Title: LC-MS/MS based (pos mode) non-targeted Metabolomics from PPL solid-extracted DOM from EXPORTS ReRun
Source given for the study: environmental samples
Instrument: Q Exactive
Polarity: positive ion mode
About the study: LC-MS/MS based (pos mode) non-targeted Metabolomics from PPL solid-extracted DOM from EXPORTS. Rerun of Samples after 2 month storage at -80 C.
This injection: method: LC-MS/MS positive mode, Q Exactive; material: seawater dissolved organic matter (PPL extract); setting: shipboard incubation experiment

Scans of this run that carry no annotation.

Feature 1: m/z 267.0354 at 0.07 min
m/z (Th)|RA
91.058|100
73.047|89
229.002|34
252.982|21
267.033|19
265.019|16
227.022|9
113.842|8

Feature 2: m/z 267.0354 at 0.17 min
m/z (Th)|RA
91.058|100
73.047|82
229.001|34
252.983|27
267.032|19
265.020|18
261.150|8
169.934|8
192.866|8
227.022|8
200.240|7

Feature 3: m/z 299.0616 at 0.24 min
m/z (Th)|RA
299.063|100
285.030|90
268.997|38
73.047|22
91.058|15

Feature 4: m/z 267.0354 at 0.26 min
m/z (Th)|RA
91.058|100
73.047|95
252.984|32
229.002|31
223.107|27
267.034|16
265.019|16
247.011|12
227.022|11
143.951|11

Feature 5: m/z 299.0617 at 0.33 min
m/z (Th)|RA
299.062|100
149.940|27
283.029|24
131.930|13
266.998|8
281.050|6
124.964|4
91.057|4

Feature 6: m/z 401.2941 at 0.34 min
m/z (Th)|RA
74.097|100
183.162|11
217.235|11
147.185|4
217.261|3
303.317|2
303.352|2

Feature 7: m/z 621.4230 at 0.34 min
m/z (Th)|RA
74.097|100
183.162|60
185.159|12
147.185|11
303.343|5
81.879|4
101.138|3

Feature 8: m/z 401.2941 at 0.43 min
m/z (Th)|RA
74.097|100
217.246|18
183.162|13
147.186|4
303.331|3

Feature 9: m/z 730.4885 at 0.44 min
m/z (Th)|RA
74.097|100
183.162|83
185.159|15
147.186|14

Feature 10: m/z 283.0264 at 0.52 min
m/z (Th)|RA
218.984|100
219.985|25
232.015|17
260.010|13
190.989|11
200.973|8
187.062|7
186.061|6
259.965|5
191.990|5
242.000|2
158.066|2

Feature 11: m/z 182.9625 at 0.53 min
m/z (Th)|RA
162.994|100
134.999|56
153.010|34
116.989|19
144.983|12
172.978|10
98.978|7
113.964|5
160.082|3
126.973|3
86.993|3
105.004|2
131.975|2

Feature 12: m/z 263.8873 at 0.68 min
m/z (Th)|RA
64.016|100
80.948|17
164.922|5
82.946|4
146.030|3
244.946|3
260.726|3
118.919|3

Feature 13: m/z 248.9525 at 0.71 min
m/z (Th)|RA
202.920|100
220.931|74
128.019|58
225.936|43
130.017|31
243.947|21
96.922|16
146.030|13
110.009|9
211.953|9
148.027|8
238.942|8
86.993|7
184.910|6
112.007|6
82.945|6
100.025|5
68.983|4
105.003|4
129.020|4
201.924|3
219.934|3

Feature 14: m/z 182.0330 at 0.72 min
m/z (Th)|RA
136.001|100
117.991|85
99.980|23
58.954|12
159.017|11
141.006|5
102.022|2

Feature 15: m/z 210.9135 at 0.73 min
m/z (Th)|RA
82.945|100
188.059|16
160.063|9
182.958|7
90.977|5
156.947|5
110.930|5
80.948|5

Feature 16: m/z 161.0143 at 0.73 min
m/z (Th)|RA
137.998|100
119.988|79
101.977|19
60.951|12
156.009|8
161.014|5
72.081|5
143.004|2

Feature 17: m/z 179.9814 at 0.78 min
m/z (Th)|RA
100.025|100
118.035|50
82.014|29
179.981|28
174.976|5
156.966|2
121.089|2

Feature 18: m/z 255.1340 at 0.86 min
m/z (Th)|RA
208.955|100
255.137|58
80.948|11
231.970|7
237.123|7
180.960|6
226.965|5
190.943|5
152.106|4
208.932|4
213.900|4
211.902|3
237.159|3
249.875|3
135.091|3
209.129|3
224.111|2
231.865|2
86.993|2
166.098|2
166.122|2

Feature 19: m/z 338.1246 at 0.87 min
m/z (Th)|RA
284.182|100
302.148|53
266.171|42
267.155|3

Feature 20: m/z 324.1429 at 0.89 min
m/z (Th)|RA
266.184|100
324.144|81
140.107|31
284.182|10
80.948|9
306.137|9
306.099|7
306.173|7
307.127|6
82.945|5
278.175|5
83.085|4
263.027|4
59.954|4

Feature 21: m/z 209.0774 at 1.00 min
m/z (Th)|RA
204.072|100
186.061|87
178.092|31
160.082|14
132.050|7
191.118|7
168.050|7
150.061|6
123.092|4
191.083|4
163.086|3
136.099|2
209.075|2

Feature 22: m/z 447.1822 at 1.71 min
m/z (Th)|RA
393.195|100
298.121|82
411.205|81
280.111|36
447.186|17
316.131|10
375.185|9
281.095|8
218.840|7
278.094|7
299.105|7
114.091|6
213.032|5
239.046|4
296.105|4
227.047|4
389.163|4
185.038|3
373.172|3
339.275|2
394.181|2
391.185|2

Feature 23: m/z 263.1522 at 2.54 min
m/z (Th)|RA
118.042|100
114.092|28
217.087|2
189.090|2
79.055|2

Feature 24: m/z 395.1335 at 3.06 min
m/z (Th)|RA
331.118|100
377.126|92
313.109|80
243.102|76
395.133|71
285.112|69
173.096|59
267.102|52
185.096|51
349.135|50
267.187|50
359.118|50
187.075|49
289.108|49
199.112|48
201.091|48
239.106|46
271.096|44
225.091|43
241.122|42
317.106|41
303.124|39

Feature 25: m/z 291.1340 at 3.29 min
m/z (Th)|RA
245.129|100
291.132|87
114.092|85
124.076|65
273.121|28
274.107|26
246.113|23
96.081|17
157.101|17
228.102|16
133.101|16
199.112|16
145.102|16
185.096|15
112.076|15
171.117|15
173.096|14
217.119|12
227.106|12
175.111|12
203.105|11
175.075|11

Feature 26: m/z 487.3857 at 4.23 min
m/z (Th)|RA
114.092|100
228.159|32
414.296|25
341.243|18
245.186|10
396.286|8
227.175|7
283.202|4
340.260|4
170.117|4
132.102|4
74.097|4
96.081|4
209.165|3
169.134|3
358.269|3
115.076|2
113.108|2
282.218|2

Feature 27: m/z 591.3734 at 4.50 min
m/z (Th)|RA
573.363|100
591.372|92
114.091|16
573.264|7
74.097|5

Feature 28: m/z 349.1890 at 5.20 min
m/z (Th)|RA
114.092|100
248.105|33
265.131|25
152.047|20
135.021|7
134.037|7
69.071|5
99.044|3
285.149|3
331.155|3
57.071|3
247.120|3
96.081|3
257.154|3
243.137|2
197.165|2
85.066|2
303.159|2
171.117|2

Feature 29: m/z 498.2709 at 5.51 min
m/z (Th)|RA
462.294|100
498.270|56
114.092|16
344.231|10
434.263|9
228.159|8
440.312|6
74.097|4
341.243|3
321.178|3
96.081|2

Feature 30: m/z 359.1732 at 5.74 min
m/z (Th)|RA
114.092|100
214.099|86
118.042|24
144.021|11
96.081|4
242.138|3
224.128|3
69.071|3
111.044|2

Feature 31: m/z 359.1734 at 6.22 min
m/z (Th)|RA
114.092|100
214.099|85
118.042|23
144.021|12
96.081|4
242.139|3
69.071|3
224.128|3
111.044|2

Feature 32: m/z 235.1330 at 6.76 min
m/z (Th)|RA
235.132|100
173.133|68
189.128|38
145.101|38
131.086|36
175.112|29
119.086|28
107.086|26
218.018|24
217.123|23
133.101|23
161.133|22
147.117|21
105.070|20
171.117|19
161.096|18
105.034|16
175.076|16
189.091|14
147.080|14
57.071|14
121.102|13

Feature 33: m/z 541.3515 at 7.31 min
m/z (Th)|RA
114.092|100
228.160|20
341.243|18
214.099|10
227.176|8
209.165|6
327.184|6
96.081|5
113.108|4
197.165|4
424.316|4
118.042|4
74.097|4
440.269|3
344.210|3
340.259|3
310.248|3
311.233|2
322.249|2
439.285|2

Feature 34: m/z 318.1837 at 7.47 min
m/z (Th)|RA
114.092|100
115.095|57
120.039|22
217.100|9
121.043|8
216.096|4
57.071|3
234.126|3

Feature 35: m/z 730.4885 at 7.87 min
m/z (Th)|RA
74.097|100
183.162|82
185.159|16
219.149|14
147.186|11
292.227|3
57.071|3
56.080|3
308.092|3

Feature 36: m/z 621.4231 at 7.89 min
m/z (Th)|RA
74.097|100
183.162|43
185.159|11
147.185|8
219.982|7
220.007|7
57.070|4
575.792|4
519.537|3
125.890|3
257.232|3
104.088|3

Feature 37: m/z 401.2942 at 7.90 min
m/z (Th)|RA
74.097|100
218.004|20
183.162|9
303.322|5
173.095|4
119.086|4
105.070|4
114.091|3
85.065|3
121.101|3
383.182|3
319.207|3
313.763|3
187.113|3
195.115|3
93.070|3
95.086|3
211.111|3
107.086|3

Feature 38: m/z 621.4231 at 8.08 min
m/z (Th)|RA
74.097|100
183.162|46
219.031|11
185.159|10
147.186|7
57.071|5
621.415|5
303.336|4
331.351|3

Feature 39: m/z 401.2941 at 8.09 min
m/z (Th)|RA
74.097|100
218.043|11
183.162|10
218.017|9
355.208|9
57.071|5
157.101|5
121.102|5
303.329|4
145.101|4
114.092|3
121.065|3
95.086|3
119.086|3
343.362|3
144.922|3
235.148|3

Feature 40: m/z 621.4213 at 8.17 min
m/z (Th)|RA
621.419|100
74.097|91
183.162|42
220.913|13
147.186|9
185.159|7
274.234|5
340.760|4
165.861|4
218.185|4

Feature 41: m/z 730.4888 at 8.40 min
m/z (Th)|RA
74.097|100
183.162|80
185.159|16
147.186|13
292.227|5
303.331|4
185.097|4
589.976|4
280.092|3
417.075|3
67.031|3

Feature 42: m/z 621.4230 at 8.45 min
m/z (Th)|RA
74.097|100
183.162|42
621.415|12
185.159|11
147.186|8
428.796|4
405.962|3
108.864|3
280.857|3

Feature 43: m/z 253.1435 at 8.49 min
m/z (Th)|RA
253.143|100
57.071|18
161.132|15
95.086|14
179.070|14
81.070|11
105.034|11
189.128|11
197.116|11
109.101|10
133.101|10
119.086|9
121.101|9
107.086|9
235.169|9
69.070|8
207.116|8
125.097|7
109.065|7
155.107|7
147.080|7
151.075|7

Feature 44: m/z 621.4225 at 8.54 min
m/z (Th)|RA
74.097|100
183.162|37
621.416|13
185.160|9
147.186|7
420.809|3
286.682|3

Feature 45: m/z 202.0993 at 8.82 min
m/z (Th)|RA
118.042|100
202.099|56
57.071|28
85.065|13
82.066|6

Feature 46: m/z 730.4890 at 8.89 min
m/z (Th)|RA
74.097|100
183.162|65
185.159|13
147.186|10
57.071|4
281.101|3
303.318|3
131.988|3
294.226|3
182.050|3
67.899|2

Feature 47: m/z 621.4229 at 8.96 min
m/z (Th)|RA
74.097|100
183.162|53
185.159|12
147.185|9
303.337|4
72.995|3
160.997|3
527.851|3
164.138|3
245.108|3

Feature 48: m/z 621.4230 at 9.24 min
m/z (Th)|RA
74.097|100
183.162|50
185.159|11
147.185|10
125.086|3

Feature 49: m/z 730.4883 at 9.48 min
m/z (Th)|RA
74.097|100
183.162|62
218.075|16
185.159|12
147.185|11
292.228|4
59.050|3
303.338|3
463.789|2
57.070|2
193.017|2
59.060|2

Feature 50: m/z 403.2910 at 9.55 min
m/z (Th)|RA
74.097|100
375.171|24
398.184|11
343.128|6
159.116|6
183.161|5
121.102|5
330.951|5
147.116|4
147.185|4
327.852|4
68.036|4
57.071|4
208.798|4
130.978|4
392.117|4

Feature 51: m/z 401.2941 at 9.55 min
m/z (Th)|RA
74.097|100
343.131|12
183.162|11
145.101|6
57.071|4
119.086|4
147.186|4
80.948|4
171.116|4
81.071|3
135.081|3
173.132|3
109.101|3
299.715|3
51.897|3

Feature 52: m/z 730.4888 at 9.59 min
m/z (Th)|RA
74.097|100
183.162|75
147.185|15
185.159|15
218.984|6
219.010|6
303.339|4
292.228|3
97.120|3
59.050|3
218.799|2
57.071|2

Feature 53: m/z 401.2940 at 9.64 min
m/z (Th)|RA
74.097|100
183.162|12
298.301|9
343.131|8
223.021|6
57.071|4
81.070|3
133.102|3
147.185|3
80.949|3
67.055|3
75.100|3
107.086|3
114.092|2
70.066|2
174.064|2
95.086|2
156.871|2

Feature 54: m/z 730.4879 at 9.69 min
m/z (Th)|RA
74.097|100
183.162|90
185.159|19
147.185|12
218.274|8
292.226|5
224.253|3
403.290|3
57.071|2
341.672|2
294.225|2
72.918|2
79.042|2

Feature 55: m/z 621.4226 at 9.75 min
m/z (Th)|RA
74.097|100
183.162|50
147.186|12
185.160|10
621.414|7
57.071|3
338.108|3
530.724|3
176.921|3
103.876|3
85.000|2

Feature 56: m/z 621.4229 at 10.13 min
m/z (Th)|RA
74.097|100
183.162|58
185.158|14
147.185|8
221.944|8
57.070|4
414.415|3
239.126|3
442.756|3
94.868|3
128.102|3

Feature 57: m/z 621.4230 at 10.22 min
m/z (Th)|RA
74.097|100
183.162|51
147.185|11
185.159|11
614.702|5
621.423|4
93.124|4
279.209|4
50.047|4
114.102|4
57.071|3
58.082|3

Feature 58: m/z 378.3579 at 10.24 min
m/z (Th)|RA
74.097|100
242.991|36
57.070|10
140.038|7

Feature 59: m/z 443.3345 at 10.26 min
m/z (Th)|RA
443.339|100
217.009|31
217.105|28
74.097|18
216.983|11
303.342|7
385.178|6
197.081|5
223.998|4
116.954|4
92.916|4

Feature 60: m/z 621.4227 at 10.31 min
m/z (Th)|RA
74.097|100
183.162|46
185.160|11
147.186|10
621.419|4
309.907|2
303.335|2

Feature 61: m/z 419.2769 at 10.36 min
m/z (Th)|RA
419.277|100
71.086|12
57.070|11
85.101|7
149.023|6
74.097|4

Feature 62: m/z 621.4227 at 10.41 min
m/z (Th)|RA
74.097|100
183.162|51
147.186|10
185.160|10

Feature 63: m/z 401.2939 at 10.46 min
m/z (Th)|RA
74.097|100
183.162|11
343.131|4
150.104|4
57.071|4
343.223|3
147.186|2
